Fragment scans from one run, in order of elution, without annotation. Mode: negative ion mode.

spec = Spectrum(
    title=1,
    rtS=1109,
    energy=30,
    peaks=[(141.0149,100),(59.0142,70),(116.9309,67),(156.9901,61),(127.0036,60),(217.0033,60),(142.9762,53),(202.9862,50),(116.9696,30),(194.8760,30),(240.9599,27),(132.9489,27),(218.9199,23),(129.9391,22)]
)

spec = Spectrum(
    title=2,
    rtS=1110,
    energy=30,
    peaks=[(59.0151,100),(141.0148,82),(116.9294,68),(217.0039,67),(116.9713,58),(127.0025,52),(156.9894,52),(142.9798,44),(118.9720,41),(132.9515,41),(92.9260,30),(102.9604,30),(99.9305,26),(130.9403,25)]
)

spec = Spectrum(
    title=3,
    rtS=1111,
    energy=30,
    peaks=[(59.0143,100),(141.0159,98),(216.9973,98),(127.0010,89),(116.9713,77),(116.9300,71),(108.9032,54),(142.9707,54),(92.9308,49),(132.9428,49),(156.9903,45),(192.9558,42),(231.9782,36),(110.9017,31)]
)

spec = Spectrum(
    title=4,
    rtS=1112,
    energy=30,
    peaks=[(141.0185,100),(156.9939,75),(116.9299,69),(217.0005,66),(142.9727,56),(127.0012,44),(192.9596,44),(116.9740,41),(132.9478,41),(59.0153,34),(102.9596,28),(92.9308,22),(192.8810,22),(240.9692,22)]
)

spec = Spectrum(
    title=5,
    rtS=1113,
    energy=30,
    peaks=[(156.9887,100),(141.0176,85),(59.0153,76),(126.9984,59),(116.9334,57),(116.9703,52),(202.9818,48),(216.9986,44),(92.9302,30),(118.9755,30),(142.9737,30),(132.9415,29),(118.9313,26),(240.9850,26)]
)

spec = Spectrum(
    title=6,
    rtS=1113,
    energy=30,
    peaks=[(141.0171,100),(217.0024,78),(59.0143,77),(126.9984,77),(132.9440,58),(108.9007,48),(99.9276,43),(110.9003,39),(116.9298,39),(112.9855,30),(128.9560,30),(156.9847,30),(240.9812,30),(116.9691,28)]
)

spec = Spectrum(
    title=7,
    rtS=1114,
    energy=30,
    peaks=[(141.0178,100),(217.0067,77),(59.0137,74),(116.9741,65),(116.9259,55),(127.0057,35),(156.9904,35),(132.9475,32),(108.9018,29),(196.8716,29),(189.9547,23),(134.9477,23),(130.9417,21),(92.9307,19)]
)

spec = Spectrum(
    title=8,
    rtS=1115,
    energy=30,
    peaks=[(141.0154,100),(116.9288,81),(217.0109,77),(59.0178,58),(126.9948,58),(156.9947,54),(110.8965,46),(116.9686,35),(240.9688,35),(142.9718,31),(102.9551,27),(194.8798,24),(108.9065,23),(118.9354,23)]
)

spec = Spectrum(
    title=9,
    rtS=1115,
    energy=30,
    peaks=[(141.0154,100),(116.9246,79),(127.0009,67),(59.0141,58),(216.9999,58),(156.9870,54),(92.9257,50),(116.9718,42),(142.9691,33),(192.9632,33),(99.9218,32),(118.9376,31),(108.9008,25),(216.9176,25)]
)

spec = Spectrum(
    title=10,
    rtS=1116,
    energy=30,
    peaks=[(116.9289,100),(141.0160,95),(59.0156,85),(156.9888,82),(217.0031,80),(116.9705,66),(134.9442,55),(142.9707,50),(202.9849,50),(218.9357,50),(94.9276,45),(108.9018,40),(118.9363,40),(132.9454,40)]
)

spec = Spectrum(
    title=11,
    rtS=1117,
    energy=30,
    peaks=[(141.0160,100),(217.0033,100),(116.9246,95),(116.9712,88),(156.9870,86),(59.0147,83),(92.9314,60),(99.9292,48),(108.9057,48),(127.0016,42),(130.9440,36),(132.9438,34),(102.9606,30),(170.8298,30)]
)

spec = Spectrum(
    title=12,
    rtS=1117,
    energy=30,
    peaks=[(141.0157,100),(59.0157,78),(116.9302,68),(217.0024,66),(92.9318,65),(142.9748,65),(116.9751,50),(127.0054,43),(156.9892,43),(192.9611,43),(112.9837,39),(128.9562,39),(132.9429,39),(110.8944,31)]
)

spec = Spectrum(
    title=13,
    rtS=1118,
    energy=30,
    peaks=[(141.0147,100),(217.0031,79),(59.0171,65),(126.9996,61),(132.9424,58),(116.9296,57),(108.9031,52),(116.9717,48),(92.9272,44),(102.9549,39),(99.9250,35),(112.9913,35),(156.9908,32),(142.9703,28)]
)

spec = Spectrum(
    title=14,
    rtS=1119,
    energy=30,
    peaks=[(116.9263,100),(217.0027,95),(141.0154,95),(59.0177,71),(127.0054,71),(170.8345,70),(116.9679,66),(94.9261,59),(202.9892,59),(92.9279,53),(142.9754,53),(132.9393,47),(192.9603,47),(118.9683,46)]
)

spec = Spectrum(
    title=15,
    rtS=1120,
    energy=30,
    peaks=[(141.0201,100),(127.0016,95),(217.0039,95),(59.0161,92),(116.9709,81),(156.9939,71),(132.9472,70),(116.9256,62),(108.9012,43),(142.9664,40),(99.9273,34),(92.9291,33),(192.9580,33),(94.9270,29)]
)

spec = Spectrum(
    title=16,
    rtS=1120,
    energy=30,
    peaks=[(141.0161,100),(59.0146,78),(116.9272,78),(126.9976,74),(116.9740,61),(156.9874,58),(108.9044,57),(118.9720,52),(92.9295,48),(217.0023,48),(132.9475,39),(99.9267,35),(192.9556,35),(142.9733,30)]
)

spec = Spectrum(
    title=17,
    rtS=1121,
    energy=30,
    peaks=[(217.0052,100),(116.9316,97),(141.0188,85),(59.0145,69),(92.9259,61),(127.0006,61),(156.9915,57),(116.9719,52),(108.9070,42),(94.9285,38),(102.9533,38),(132.9448,33),(168.8259,33),(194.9479,33)]
)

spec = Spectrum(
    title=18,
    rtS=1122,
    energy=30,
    peaks=[(59.0163,100),(141.0147,100),(116.9712,95),(156.9933,86),(116.9266,80),(108.9008,76),(92.9313,71),(110.8986,57),(217.0064,56),(132.9448,48),(127.0029,43),(192.9597,35),(168.8457,34),(102.9532,33)]
)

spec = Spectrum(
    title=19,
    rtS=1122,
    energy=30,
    peaks=[(92.9320,100),(141.0172,92),(116.9305,64),(217.0061,59),(94.9276,52),(132.9478,52),(110.8965,51),(108.9024,48),(59.0148,46),(116.9737,45),(192.9576,40),(156.9855,36),(99.9262,32),(170.8261,32)]
)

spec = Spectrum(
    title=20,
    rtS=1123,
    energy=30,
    peaks=[(141.0162,100),(116.9249,95),(116.9758,95),(108.8997,81),(92.9299,76),(59.0143,71),(216.9981,67),(156.9963,48),(126.9994,43),(132.9447,43),(142.9767,42),(94.9303,33),(102.9539,33),(110.9034,29)]
)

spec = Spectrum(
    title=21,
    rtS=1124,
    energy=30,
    peaks=[(116.9268,100),(217.0047,74),(116.9730,72),(141.0167,59),(170.8324,58),(110.9003,57),(59.0131,55),(108.8981,47),(132.9427,47),(92.9276,45),(156.9837,39),(172.8326,39),(94.9266,35),(102.9595,33)]
)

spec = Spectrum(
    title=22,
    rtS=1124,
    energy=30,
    peaks=[(141.0170,100),(59.0141,70),(116.9346,63),(110.9049,51),(92.9315,48),(108.9042,45),(116.9729,34),(132.9423,31),(217.0014,31),(94.9312,28),(118.9296,28),(118.9735,28),(142.9724,27),(170.8392,24)]
)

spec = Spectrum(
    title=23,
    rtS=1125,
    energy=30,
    peaks=[(110.9008,100),(141.0160,86),(108.9008,81),(92.9268,76),(116.9282,71),(59.0150,69),(132.9407,62),(217.0029,57),(127.0004,48),(94.9224,43),(116.9712,38),(172.8322,38),(202.9863,38),(112.9835,33)]
)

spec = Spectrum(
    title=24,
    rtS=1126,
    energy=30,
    peaks=[(110.9017,100),(141.0157,100),(116.9262,89),(127.0032,78),(216.9995,78),(59.0116,72),(156.9924,72),(92.9294,69),(142.9723,64),(108.9021,61),(192.9518,55),(132.9451,50),(116.9721,44),(99.9236,43)]
)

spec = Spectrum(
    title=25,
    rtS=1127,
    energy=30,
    peaks=[(59.0144,100),(108.9030,73),(141.0185,65),(92.9303,62),(94.9243,58),(110.8993,54),(116.9703,54),(116.9325,49),(142.9705,39),(217.0061,38),(156.9882,35),(170.8320,35),(132.9459,33),(99.9285,27)]
)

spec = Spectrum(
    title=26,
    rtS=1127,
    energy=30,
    peaks=[(108.9060,100),(116.9294,100),(92.9274,94),(141.0167,94),(110.9000,91),(216.9990,68),(172.8311,62),(94.9240,58),(170.8385,56),(118.9293,54),(192.8891,50),(59.0167,49),(127.0009,44),(116.9703,42)]
)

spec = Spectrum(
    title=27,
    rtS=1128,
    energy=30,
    peaks=[(92.9296,100),(116.9253,94),(110.9043,89),(141.0193,89),(116.9713,69),(59.0139,68),(108.9050,68),(192.9571,58),(217.0014,53),(168.8363,50),(132.9476,47),(94.9242,40),(170.8268,38),(99.9269,37)]
)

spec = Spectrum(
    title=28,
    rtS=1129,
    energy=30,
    peaks=[(108.9019,100),(116.9250,67),(141.0138,61),(92.9271,57),(172.8319,50),(94.9299,43),(118.9345,41),(168.8336,39),(192.9569,36),(127.0005,32),(217.0007,32),(110.9038,30),(116.9723,25),(134.9449,25)]
)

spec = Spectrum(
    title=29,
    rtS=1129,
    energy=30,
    peaks=[(92.9292,100),(108.9050,81),(94.9278,78),(110.8991,76),(59.0156,70),(116.9306,61),(141.0179,61),(116.9726,53),(99.9270,43),(217.0050,39),(112.9864,35),(118.9301,35),(156.9903,35),(102.9580,30)]
)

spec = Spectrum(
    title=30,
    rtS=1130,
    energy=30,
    peaks=[(92.9279,100),(94.9274,66),(116.9275,63),(110.9010,62),(108.9025,60),(141.0149,50),(116.9729,47),(59.0140,43),(170.8439,30),(192.9581,29),(99.9265,27),(127.0010,27),(162.8363,27),(168.8381,27)]
)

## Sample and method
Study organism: Drosophila melanogaster
Acquired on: Waters Xevo QTofMS
Run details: organism: Drosophila melanogaster; straine: w1118; sex: male; age: 7 days; genotype: lipt2-/
Project: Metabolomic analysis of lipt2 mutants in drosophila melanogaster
